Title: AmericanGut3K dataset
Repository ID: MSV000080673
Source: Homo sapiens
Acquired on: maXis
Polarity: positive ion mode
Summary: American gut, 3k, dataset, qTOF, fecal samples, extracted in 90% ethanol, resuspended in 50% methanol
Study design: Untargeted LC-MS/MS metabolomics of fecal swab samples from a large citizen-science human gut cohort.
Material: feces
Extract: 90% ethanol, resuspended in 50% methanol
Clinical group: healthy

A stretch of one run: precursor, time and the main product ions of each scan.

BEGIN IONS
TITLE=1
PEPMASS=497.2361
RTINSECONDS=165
495.2412 100
497.2387 15
437.2363 13
438.2408 2
END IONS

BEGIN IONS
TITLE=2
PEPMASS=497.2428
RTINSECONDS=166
495.2414 100
437.2364 14
497.2435 8
438.2388 3
END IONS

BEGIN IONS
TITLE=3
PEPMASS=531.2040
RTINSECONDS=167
531.2042 100
473.1979 40
474.2002 7
511.1953 2
233.0582 2
529.2172 2
243.1200 2
433.1821 1
405.2090 1
362.2123 1
END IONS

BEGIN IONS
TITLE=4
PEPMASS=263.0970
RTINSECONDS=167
263.0969 100
168.0556 38
181.0628 26
161.0641 16
203.0781 13
212.0806 12
225.0893 12
139.0522 11
155.0424 11
152.0596 10
END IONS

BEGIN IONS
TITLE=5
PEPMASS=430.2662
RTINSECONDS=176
87.0454 100
413.2383 72
430.2680 67
414.2408 29
177.1131 25
284.2383 13
335.0609 11
133.0929 11
327.2039 10
428.2560 10
END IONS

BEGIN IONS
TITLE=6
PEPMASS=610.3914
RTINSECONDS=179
608.3858 100
591.3590 48
133.0863 34
89.0607 32
592.3613 15
177.1125 14
610.3907 7
593.3661 4
221.1370 3
87.0443 3
END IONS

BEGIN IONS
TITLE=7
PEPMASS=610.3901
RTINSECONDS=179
608.3855 100
591.3586 45
133.0863 24
89.0606 20
592.3616 14
177.1124 10
610.3888 8
593.3663 4
221.1384 4
87.0452 2
END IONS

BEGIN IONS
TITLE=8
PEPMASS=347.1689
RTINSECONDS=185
347.1667 100
184.0775 5
169.0587 4
345.1606 4
89.0619 4
249.0376 4
193.0609 4
205.0913 4
160.0435 4
131.0854 4
END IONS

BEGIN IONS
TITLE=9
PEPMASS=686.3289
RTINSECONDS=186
686.3286 100
627.3192 64
628.3232 20
569.3138 13
629.3298 6
570.3200 5
571.3220 2
525.2914 2
END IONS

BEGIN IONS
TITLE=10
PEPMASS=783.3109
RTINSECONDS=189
429.1448 100
597.2183 62
411.1342 55
261.0648 47
430.1449 24
431.1600 18
243.0556 18
279.0749 17
598.2254 16
233.0716 15
END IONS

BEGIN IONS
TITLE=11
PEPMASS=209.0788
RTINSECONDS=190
209.0803 100
202.9801 12
133.0527 10
189.9813 10
167.9449 9
184.9641 6
END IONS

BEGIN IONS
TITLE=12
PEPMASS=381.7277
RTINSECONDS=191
89.0600 100
133.0872 88
188.1012 44
373.2163 43
177.1122 35
166.0907 28
144.0770 28
210.1167 18
254.1386 18
373.7124 18
END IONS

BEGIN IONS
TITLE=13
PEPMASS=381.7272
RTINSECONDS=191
133.0856 100
89.0602 82
166.0889 57
177.1115 49
373.2153 41
232.1264 36
144.0766 26
373.7156 20
87.0450 18
254.1388 16
END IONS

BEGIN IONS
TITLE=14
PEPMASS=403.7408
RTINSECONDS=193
89.0607 100
133.0855 93
166.0902 43
188.1038 43
177.1131 35
395.2285 33
210.1167 33
144.0771 26
221.1376 23
232.1334 20
END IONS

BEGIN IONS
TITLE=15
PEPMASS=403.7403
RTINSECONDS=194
133.0860 100
89.0606 100
166.0903 52
188.1020 44
177.1137 41
144.0775 40
395.2298 39
210.1162 36
221.1375 31
254.1449 18
END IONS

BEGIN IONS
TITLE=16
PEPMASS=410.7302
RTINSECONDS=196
89.0611 100
195.0908 95
144.0792 78
217.1053 59
393.2059 56
103.0371 52
133.0871 50
103.0736 38
232.1289 38
177.1124 36
END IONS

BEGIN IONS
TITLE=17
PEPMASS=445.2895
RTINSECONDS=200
133.0871 100
89.0607 91
177.1114 61
439.2562 47
428.2684 37
210.1163 36
166.0896 35
221.1384 34
188.1035 34
436.7679 30
END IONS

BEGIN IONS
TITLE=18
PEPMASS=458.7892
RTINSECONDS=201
133.0867 100
89.0610 96
177.1120 45
457.2331 45
188.1020 32
221.1382 30
232.1300 24
166.0882 18
265.1626 15
155.0993 13
END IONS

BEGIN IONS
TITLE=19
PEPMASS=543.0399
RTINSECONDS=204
355.9697 100
357.9729 43
543.0348 38
266.0099 37
314.0011 28
356.9746 21
267.0124 20
265.0043 19
312.0053 18
268.0106 17
END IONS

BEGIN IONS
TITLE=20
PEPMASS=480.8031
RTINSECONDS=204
89.0603 100
133.0857 96
479.2464 63
177.1128 58
221.1375 38
188.1038 34
199.1288 17
166.0909 16
210.1143 15
144.0776 15
END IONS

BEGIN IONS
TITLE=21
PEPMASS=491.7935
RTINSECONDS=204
89.0601 100
133.0850 91
177.1104 63
483.2803 58
483.7838 49
491.7868 39
188.1042 35
221.1394 30
254.1460 28
480.8165 28
END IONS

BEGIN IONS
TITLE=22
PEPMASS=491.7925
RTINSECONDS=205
133.0853 100
89.0608 91
483.2833 56
177.1118 43
188.1050 33
166.0884 32
483.7832 24
221.1381 20
480.8081 19
472.7948 15
END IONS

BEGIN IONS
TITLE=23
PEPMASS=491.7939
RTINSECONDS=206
89.0602 100
177.1116 88
133.0855 81
232.1285 28
188.1024 26
483.2752 22
480.7937 20
102.0679 20
144.0766 20
276.1544 17
END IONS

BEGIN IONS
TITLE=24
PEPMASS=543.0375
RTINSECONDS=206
355.9703 100
357.9705 64
311.9976 54
356.9768 40
266.0112 40
293.9909 33
268.0118 27
543.0377 27
265.0014 20
310.9939 20
END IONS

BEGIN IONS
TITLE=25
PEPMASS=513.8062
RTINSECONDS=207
133.0856 100
89.0607 83
177.1132 76
505.2938 72
513.7990 57
505.8017 46
188.1062 36
221.1381 32
276.1573 26
210.1169 25
END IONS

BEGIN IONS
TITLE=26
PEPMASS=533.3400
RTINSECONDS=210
133.0857 100
89.0603 80
527.3054 56
531.2739 53
177.1100 40
254.1404 39
144.0780 38
527.8110 32
533.3438 31
530.2659 31
END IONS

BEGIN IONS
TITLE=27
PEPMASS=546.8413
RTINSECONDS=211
133.0869 100
89.0600 94
177.1122 60
545.2896 54
221.1403 29
210.1176 26
188.1043 23
199.1263 22
87.0451 22
546.8346 17
END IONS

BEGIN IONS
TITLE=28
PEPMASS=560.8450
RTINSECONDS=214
133.0859 100
89.0606 72
177.1130 71
155.1000 27
221.1378 23
102.0695 19
199.1264 18
80.0558 14
146.0936 13
124.0819 12
END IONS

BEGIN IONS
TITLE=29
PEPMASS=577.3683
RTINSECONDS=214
89.0603 100
133.0857 83
177.1134 50
577.3712 48
571.3285 48
568.8541 36
571.8323 35
210.1183 31
254.1407 29
569.3524 23
END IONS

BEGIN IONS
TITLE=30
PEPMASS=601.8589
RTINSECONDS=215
601.8586 100
133.0867 90
89.0608 81
593.3464 57
177.1150 44
593.8535 35
254.1449 23
591.3734 23
599.8855 22
144.0785 22
END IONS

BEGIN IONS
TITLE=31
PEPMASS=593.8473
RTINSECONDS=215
133.0868 100
89.0605 75
177.1121 61
188.1044 26
232.1303 22
221.1404 20
87.0454 15
210.1154 15
144.0786 12
591.3631 10
END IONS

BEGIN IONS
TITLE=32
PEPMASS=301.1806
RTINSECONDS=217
121.0657 100
301.1823 97
161.0981 38
283.1674 35
173.0974 29
147.0814 27
284.1754 19
239.1476 15
201.1239 14
123.0818 13
END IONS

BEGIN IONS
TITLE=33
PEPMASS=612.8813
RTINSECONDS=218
133.0869 100
89.0599 79
611.3250 37
177.1124 36
221.1385 31
144.0784 20
188.1028 20
210.1161 16
612.8826 14
166.0925 13
END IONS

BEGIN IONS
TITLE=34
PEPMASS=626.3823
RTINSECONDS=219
133.0854 100
623.0331 89
177.1131 74
89.0607 69
221.1390 49
199.1258 28
624.0311 26
155.0983 20
243.1522 19
265.1661 19
END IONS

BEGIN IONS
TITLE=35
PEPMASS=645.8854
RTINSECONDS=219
645.8885 100
133.0871 75
637.3814 47
89.0610 38
177.1132 29
643.4070 27
643.9097 25
634.8940 21
635.3967 20
637.8767 19
END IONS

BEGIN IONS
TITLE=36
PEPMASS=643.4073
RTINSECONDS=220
89.0604 100
133.0871 85
643.4100 74
637.3702 61
634.8954 46
635.3948 42
177.1150 31
155.0999 30
637.8611 27
276.1508 24
END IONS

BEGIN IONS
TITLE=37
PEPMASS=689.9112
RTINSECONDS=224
89.0606 100
133.0865 80
689.9122 69
177.1126 35
243.1500 26
687.4350 26
265.1628 25
221.1364 24
124.0814 21
107.0736 19
END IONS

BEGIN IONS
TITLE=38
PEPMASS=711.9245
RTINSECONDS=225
711.9329 100
133.0884 58
89.0611 51
177.1140 49
709.4406 45
700.9390 31
221.1396 29
701.9478 26
703.4114 25
709.9557 22
END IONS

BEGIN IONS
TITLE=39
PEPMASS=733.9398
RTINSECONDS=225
733.9388 100
89.0599 79
731.4495 68
731.9590 56
133.0878 38
177.1101 36
134.0889 21
722.9445 21
144.0765 18
283.1753 18
END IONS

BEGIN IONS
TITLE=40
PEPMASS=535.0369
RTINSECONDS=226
535.0337 100
302.9895 72
348.9794 56
347.9681 29
188.0741 26
533.2945 23
201.9608 17
293.9563 17
365.9799 15
102.0706 14
END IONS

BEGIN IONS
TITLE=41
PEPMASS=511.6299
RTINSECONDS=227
215.1274 100
133.0852 41
89.0603 38
177.1127 36
188.1039 17
259.1541 16
479.2869 15
210.1177 14
276.1550 13
216.1351 12
END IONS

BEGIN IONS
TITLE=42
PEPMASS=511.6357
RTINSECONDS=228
133.0852 100
89.0611 86
215.1276 84
177.1127 64
166.0907 27
497.2943 24
155.1002 22
221.1405 20
102.0670 19
199.1199 19
END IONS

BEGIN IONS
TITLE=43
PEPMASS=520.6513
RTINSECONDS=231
133.0854 100
89.0610 77
177.1111 38
155.0989 30
146.0950 29
102.0691 25
221.1395 20
199.1297 20
124.0807 17
87.0457 16
END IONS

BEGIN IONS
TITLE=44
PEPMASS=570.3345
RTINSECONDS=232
89.0618 100
188.1032 97
133.0838 73
215.1271 68
177.1122 61
144.0773 54
166.0891 53
232.1328 41
254.1391 41
199.1266 35
END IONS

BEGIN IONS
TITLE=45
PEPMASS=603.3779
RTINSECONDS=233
215.1275 100
567.3359 22
585.3441 18
303.1813 18
603.3792 17
259.1546 14
133.0887 9
89.0597 8
197.1159 7
347.2075 7
END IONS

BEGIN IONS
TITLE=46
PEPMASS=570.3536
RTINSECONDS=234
89.0608 100
133.0864 88
102.0679 51
177.1129 49
188.1064 36
124.0807 34
199.1268 34
146.0920 33
80.0555 32
265.1648 31
END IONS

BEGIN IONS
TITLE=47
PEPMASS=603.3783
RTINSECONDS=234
215.1285 100
585.3455 32
601.6711 25
259.1523 18
603.3796 14
567.3344 10
601.3294 9
188.1085 7
303.1818 6
568.3372 6
END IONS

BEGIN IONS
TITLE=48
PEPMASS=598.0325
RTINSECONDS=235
133.0858 100
177.1116 90
89.0610 71
188.1011 56
221.1311 31
124.0801 30
166.0931 27
155.1017 26
134.0901 23
144.0765 22
END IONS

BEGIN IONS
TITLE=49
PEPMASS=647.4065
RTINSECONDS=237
215.1281 100
629.3765 18
647.4023 17
89.0604 13
221.1400 13
133.0887 12
259.1510 11
611.3718 10
303.1870 9
197.1165 9
END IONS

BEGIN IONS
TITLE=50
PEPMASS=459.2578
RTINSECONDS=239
459.2586 100
89.0595 10
95.0497 10
87.0443 10
133.0844 9
199.1324 7
335.0835 7
349.0741 7
147.0686 6
153.0899 6
END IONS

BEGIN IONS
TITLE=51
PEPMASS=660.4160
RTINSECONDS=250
229.1439 100
660.4062 52
133.0845 33
273.1713 19
177.1095 19
89.0608 18
622.8591 16
221.1386 15
230.1521 15
343.2112 15
END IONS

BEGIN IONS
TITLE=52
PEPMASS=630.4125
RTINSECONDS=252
199.1329 100
630.4072 39
89.0587 22
200.1365 20
595.3599 18
221.1351 15
555.8101 14
177.1094 14
568.1609 13
168.1078 12
END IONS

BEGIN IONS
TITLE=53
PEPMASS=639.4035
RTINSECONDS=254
199.1316 100
243.1580 23
177.1161 21
298.1909 12
584.2446 11
89.0616 10
87.0523 10
169.0988 10
310.0183 9
472.3621 9
END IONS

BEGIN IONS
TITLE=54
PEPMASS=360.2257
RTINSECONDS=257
313.2153 100
360.2281 90
97.0648 40
295.2074 34
341.2124 34
161.0924 22
147.0784 20
342.2121 19
314.2279 19
131.0870 18
END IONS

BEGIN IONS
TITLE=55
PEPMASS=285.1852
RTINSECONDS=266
121.0646 100
285.1867 69
151.1133 35
107.0899 14
147.1178 13
139.0794 12
133.1000 9
92.0610 9
147.0829 8
267.9048 8
END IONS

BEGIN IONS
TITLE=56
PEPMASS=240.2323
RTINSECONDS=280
240.2335 100
85.1007 11
121.1021 10
135.1142 8
184.1204 8
142.1601 8
173.0854 7
222.1633 7
120.0565 6
142.0339 5
END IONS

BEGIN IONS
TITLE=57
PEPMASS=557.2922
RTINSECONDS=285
557.2943 100
555.2600 12
133.0884 12
175.1340 11
447.4779 11
117.0854 9
291.2193 8
554.3223 8
299.1694 8
225.1934 7
END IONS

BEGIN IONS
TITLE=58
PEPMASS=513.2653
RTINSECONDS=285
513.2655 100
461.2348 15
205.1123 11
462.2187 11
429.2015 10
123.1152 10
165.0581 10
443.2306 10
324.2100 9
479.2165 9
END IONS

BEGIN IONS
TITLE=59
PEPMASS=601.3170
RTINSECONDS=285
601.3222 100
599.2766 19
177.1110 13
394.7268 11
89.0597 10
189.1075 10
353.0761 9
83.0856 8
122.0710 8
85.0654 8
END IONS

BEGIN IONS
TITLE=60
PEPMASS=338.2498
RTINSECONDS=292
171.1390 100
172.1400 14
211.0440 12
319.1891 12
105.0117 11
316.0944 10
81.0345 10
221.1599 10
233.0074 9
237.0158 9
END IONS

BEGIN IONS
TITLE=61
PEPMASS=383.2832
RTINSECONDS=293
171.1382 100
172.1417 14
365.2564 11
366.2588 4
END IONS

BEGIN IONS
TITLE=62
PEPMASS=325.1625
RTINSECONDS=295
325.1643 100
323.1838 17
123.1188 9
265.1464 9
98.9843 8
263.1620 6
81.0715 6
163.1527 6
174.9952 6
205.1205 6
END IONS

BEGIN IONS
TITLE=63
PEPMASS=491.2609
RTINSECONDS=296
491.2644 100
489.2689 58
395.2391 10
177.1635 8
229.1555 6
445.2389 6
130.0736 6
466.1346 6
340.1496 5
192.0945 5
END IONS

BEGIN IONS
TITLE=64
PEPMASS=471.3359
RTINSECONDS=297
171.1384 100
453.3048 18
172.1409 13
454.3103 5
471.3369 4
133.0864 4
89.0606 3
END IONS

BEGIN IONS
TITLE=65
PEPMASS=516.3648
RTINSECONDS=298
171.1382 100
514.3594 20
497.3322 17
172.1422 12
498.3361 5
89.0606 4
133.0859 4
177.1098 3
END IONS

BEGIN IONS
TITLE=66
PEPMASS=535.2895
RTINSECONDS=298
535.2897 100
533.2939 37
171.1410 12
89.0609 12
143.0341 10
115.0767 10
457.2810 7
430.1526 6
219.1117 5
482.0818 5
END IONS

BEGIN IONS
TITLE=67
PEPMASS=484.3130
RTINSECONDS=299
171.1382 100
484.3090 17
172.1411 16
468.2986 4
481.2103 3
173.1020 3
467.2690 3
467.3127 3
391.1539 2
151.1040 2
END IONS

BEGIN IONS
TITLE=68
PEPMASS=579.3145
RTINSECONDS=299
579.3118 100
577.3170 9
171.1398 7
483.2907 6
243.1495 6
401.2948 5
136.0754 4
371.3290 4
144.0738 4
197.0846 4
END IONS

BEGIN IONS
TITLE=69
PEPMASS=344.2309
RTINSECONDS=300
121.0651 100
135.1176 27
269.1913 26
297.2231 18
161.0964 15
325.2149 14
163.1503 10
173.0962 10
135.0816 9
147.0800 8
END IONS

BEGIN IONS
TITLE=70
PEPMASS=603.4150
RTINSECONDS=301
171.1384 100
603.4175 14
172.1405 14
585.3862 12
133.0874 6
586.3875 3
127.1127 2
303.2143 2
END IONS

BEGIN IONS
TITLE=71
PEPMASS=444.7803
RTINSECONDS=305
171.1389 100
133.0865 37
127.1139 19
427.2808 11
443.2648 10
89.0580 10
172.1406 9
117.0715 9
166.0907 8
245.1526 8
END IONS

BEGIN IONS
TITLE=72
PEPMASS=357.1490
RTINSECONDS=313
357.1469 100
355.2442 13
126.0426 11
255.1107 10
120.0468 9
85.0273 9
333.1905 8
332.1253 8
153.0915 8
331.1862 8
END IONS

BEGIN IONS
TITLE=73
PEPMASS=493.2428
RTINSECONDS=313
493.2455 100
435.2398 22
421.1406 20
423.1223 19
305.2252 15
415.2096 15
448.1454 13
435.1954 12
157.0128 11
217.0096 11
END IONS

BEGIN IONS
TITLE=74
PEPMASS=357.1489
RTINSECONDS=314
357.1477 100
332.1955 24
333.1921 11
313.1684 9
340.2361 9
91.0568 8
248.9033 7
144.1009 6
236.1963 6
75.0267 6
END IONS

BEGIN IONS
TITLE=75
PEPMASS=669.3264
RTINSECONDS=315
357.1480 100
358.1446 23
343.1385 18
571.3462 17
480.3375 11
133.0880 10
669.3254 10
375.1611 10
177.1181 9
323.2545 9
END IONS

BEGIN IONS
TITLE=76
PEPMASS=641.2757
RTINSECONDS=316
641.2797 100
639.3038 21
581.2573 18
199.1466 9
521.2327 8
579.2839 6
143.0869 6
330.2104 5
432.2906 5
401.1927 5
END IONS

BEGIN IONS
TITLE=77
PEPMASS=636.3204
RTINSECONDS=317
199.1504 100
259.1702 67
559.2799 56
579.2734 40
560.2859 23
260.1759 20
319.1883 20
321.1469 20
519.2503 18
117.0684 18
END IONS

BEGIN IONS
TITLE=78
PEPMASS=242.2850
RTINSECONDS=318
242.2861 100
123.1169 26
219.8777 7
184.1976 6
163.1455 5
END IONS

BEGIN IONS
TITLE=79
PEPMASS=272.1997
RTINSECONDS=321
272.2010 100
159.0716 10
171.1802 7
159.0517 5
111.1170 5
203.1763 5
255.1834 5
172.0753 4
184.0735 4
242.8600 4
END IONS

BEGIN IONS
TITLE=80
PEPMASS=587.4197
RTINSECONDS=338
199.1698 100
569.3912 14
200.1733 12
587.4213 9
133.0863 5
89.0608 5
570.3929 5
END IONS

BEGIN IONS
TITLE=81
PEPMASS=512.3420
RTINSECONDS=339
199.1689 100
339.2874 19
512.3434 14
200.1726 11
495.3107 7
175.0963 4
340.2856 4
103.0378 3
81.0714 3
89.0590 3
END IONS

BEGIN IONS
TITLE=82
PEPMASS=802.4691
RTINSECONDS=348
476.2734 100
433.2312 45
477.2778 20
313.2712 14
314.2766 10
369.2275 8
713.7697 6
799.3975 6
307.8348 6
434.2489 6
END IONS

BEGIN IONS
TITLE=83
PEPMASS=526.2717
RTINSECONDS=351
526.2695 100
465.2430 92
524.3326 54
405.2255 50
523.2917 39
345.2035 38
132.1027 35
406.2299 30
203.1821 28
466.2544 25
END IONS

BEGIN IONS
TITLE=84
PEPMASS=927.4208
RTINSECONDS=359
927.4243 100
925.4358 45
867.4078 16
745.3698 12
686.3480 11
805.4151 11
865.4118 11
866.4094 10
199.1468 10
807.5305 9
END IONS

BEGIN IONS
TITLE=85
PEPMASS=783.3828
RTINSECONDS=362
781.3952 100
783.3798 90
661.3563 21
135.0834 18
543.2989 17
483.2774 16
724.3519 14
721.3768 13
780.4787 12
177.1093 10
END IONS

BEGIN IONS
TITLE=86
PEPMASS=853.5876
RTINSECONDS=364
853.5909 100
133.0872 9
850.5466 5
131.0864 5
177.1141 4
851.6294 4
850.6546 4
155.0708 3
135.1232 3
213.1676 3
END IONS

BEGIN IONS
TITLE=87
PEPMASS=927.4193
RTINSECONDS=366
927.4205 100
867.3976 28
925.4410 18
923.5865 15
807.3740 9
627.3168 8
868.4080 8
169.1069 8
865.4172 8
305.2240 7
END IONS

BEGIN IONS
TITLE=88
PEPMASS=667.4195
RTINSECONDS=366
89.0598 100
133.0867 80
665.4365 45
291.2355 43
221.1342 38
660.0739 38
665.7538 37
177.1130 31
188.1054 31
199.1713 29
END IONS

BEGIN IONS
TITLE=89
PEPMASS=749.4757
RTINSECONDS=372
227.2008 100
746.9718 41
747.4733 35
746.5241 35
133.0857 21
89.0604 19
228.2041 18
747.5303 17
177.1124 14
747.9739 14
END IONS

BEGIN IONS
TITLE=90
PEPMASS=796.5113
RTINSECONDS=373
796.5117 100
793.4762 6
227.2009 5
793.9783 5
792.5607 4
228.2044 3
133.0874 2
794.4821 2
595.3265 2
89.0595 2
END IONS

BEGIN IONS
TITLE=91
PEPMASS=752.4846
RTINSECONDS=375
752.4855 100
227.1998 5
551.3054 3
228.2039 3
749.9548 2
749.4501 2
133.0859 2
89.0610 2
749.5405 1
750.4636 1
END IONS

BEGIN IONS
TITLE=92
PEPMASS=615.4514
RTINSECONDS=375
227.2011 100
615.4513 19
597.4220 17
228.2040 15
598.4243 6
133.0862 5
89.0602 4
177.1125 3
END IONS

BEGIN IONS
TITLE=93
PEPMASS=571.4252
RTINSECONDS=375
227.2011 100
228.2045 16
553.3953 14
571.4259 8
554.3982 4
89.0603 4
133.0862 4
177.1122 2
END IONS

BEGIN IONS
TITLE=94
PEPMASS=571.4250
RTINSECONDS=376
227.2010 100
553.3950 21
228.2042 16
571.4254 12
554.3989 6
133.0863 4
89.0603 4
177.1118 3
END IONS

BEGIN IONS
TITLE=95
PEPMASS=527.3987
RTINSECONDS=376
227.2011 100
509.3685 15
228.2043 14
527.3995 5
510.3722 4
89.0605 3
133.0865 3
END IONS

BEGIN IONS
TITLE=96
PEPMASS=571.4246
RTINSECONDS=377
227.2010 100
553.3951 21
228.2039 15
571.4248 13
554.3973 6
133.0865 5
89.0602 4
177.1124 2
END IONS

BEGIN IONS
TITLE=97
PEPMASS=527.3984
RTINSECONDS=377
227.2008 100
509.3686 17
228.2042 16
527.4000 5
510.3730 4
133.0859 4
89.0601 4
END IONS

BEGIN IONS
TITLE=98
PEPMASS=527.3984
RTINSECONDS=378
227.2008 100
228.2043 16
509.3690 16
527.3981 5
510.3713 5
133.0860 4
89.0604 3
END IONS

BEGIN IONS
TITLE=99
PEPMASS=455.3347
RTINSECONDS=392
455.3378 100
165.0961 14
236.0897 8
217.1944 7
179.1823 7
180.0927 7
315.1841 7
421.1166 6
221.1425 5
95.0882 5
END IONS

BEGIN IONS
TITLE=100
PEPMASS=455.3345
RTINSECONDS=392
455.3349 100
441.3184 11
115.0386 9
165.0967 8
337.2375 7
260.2031 7
101.0636 6
419.2362 6
443.3196 6
107.0722 6
END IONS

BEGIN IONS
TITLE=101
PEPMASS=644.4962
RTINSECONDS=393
644.4878 100
133.0876 72
221.1399 31
641.3499 19
165.0843 12
351.2036 11
206.1367 10
177.1093 10
127.1467 9
641.4281 9
END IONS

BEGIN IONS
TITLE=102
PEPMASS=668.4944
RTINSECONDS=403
668.4988 100
325.2761 65
307.2655 63
665.3896 55
666.3921 41
607.3478 38
547.3283 24
183.1363 20
89.0605 18
487.3058 18
END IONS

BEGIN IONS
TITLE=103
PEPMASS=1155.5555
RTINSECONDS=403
1155.5571 100
1153.5718 44
1151.6066 14
1035.5016 13
913.4890 12
975.4975 12
1095.5436 12
1037.5074 12
915.4853 11
131.0873 10
END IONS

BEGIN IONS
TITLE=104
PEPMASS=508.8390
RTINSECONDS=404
255.2318 100
507.2912 25
89.0601 20
256.2363 12
177.1115 8
133.0846 8
298.1545 5
109.1011 5
227.2007 4
447.2839 4
END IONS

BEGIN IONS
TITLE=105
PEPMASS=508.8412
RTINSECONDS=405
255.2325 100
256.2327 23
133.0867 14
507.2917 12
89.0606 8
211.2054 7
177.1124 6
508.8391 5
188.1032 4
210.1184 3
END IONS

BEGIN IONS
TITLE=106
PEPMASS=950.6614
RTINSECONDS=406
255.2320 100
950.6630 54
256.2356 17
133.0867 10
89.0606 4
177.1146 3
157.1062 2
948.2411 2
257.2378 2
221.1414 2
END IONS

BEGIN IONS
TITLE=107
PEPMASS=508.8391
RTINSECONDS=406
255.2326 100
227.1994 28
133.0861 18
507.2973 15
256.2386 10
89.0624 9
500.8467 5
166.0912 5
177.1097 5
500.3145 4
END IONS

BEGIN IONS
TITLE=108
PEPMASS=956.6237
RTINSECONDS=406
956.6207 100
255.2323 16
256.2377 11
952.6695 9
133.0827 7
953.4618 5
257.2393 4
953.5333 4
954.4768 3
107.0858 3
END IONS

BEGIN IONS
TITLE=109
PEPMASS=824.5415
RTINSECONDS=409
824.5416 100
255.2332 5
256.2345 3
820.5871 3
595.3344 3
821.5867 1
257.2363 1
END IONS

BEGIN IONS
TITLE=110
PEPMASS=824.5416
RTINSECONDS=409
824.5422 100
820.5873 4
255.2322 4
256.2348 3
595.3287 3
821.5972 2
END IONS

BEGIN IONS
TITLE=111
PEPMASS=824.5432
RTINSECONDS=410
824.5430 100
255.2318 4
256.2375 3
821.5928 2
595.3310 2
820.5977 2
89.0610 1
257.2387 1
END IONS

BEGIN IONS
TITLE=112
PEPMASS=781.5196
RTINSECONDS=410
779.5137 100
781.5200 12
END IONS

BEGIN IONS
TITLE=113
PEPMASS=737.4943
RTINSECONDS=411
735.4877 100
737.4929 12
END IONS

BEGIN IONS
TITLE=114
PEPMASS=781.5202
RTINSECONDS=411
779.5128 100
781.5189 11
END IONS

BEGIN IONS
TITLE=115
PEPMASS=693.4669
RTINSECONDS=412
691.4612 100
693.4675 10
END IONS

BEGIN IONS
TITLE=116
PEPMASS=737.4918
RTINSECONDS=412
735.4883 100
737.4943 12
END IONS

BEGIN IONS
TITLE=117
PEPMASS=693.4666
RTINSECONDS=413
691.4614 100
693.4675 12
END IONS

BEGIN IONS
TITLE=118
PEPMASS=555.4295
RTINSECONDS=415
255.2320 100
256.2357 18
537.4006 14
555.4317 6
538.4030 5
133.0857 3
89.0604 2
END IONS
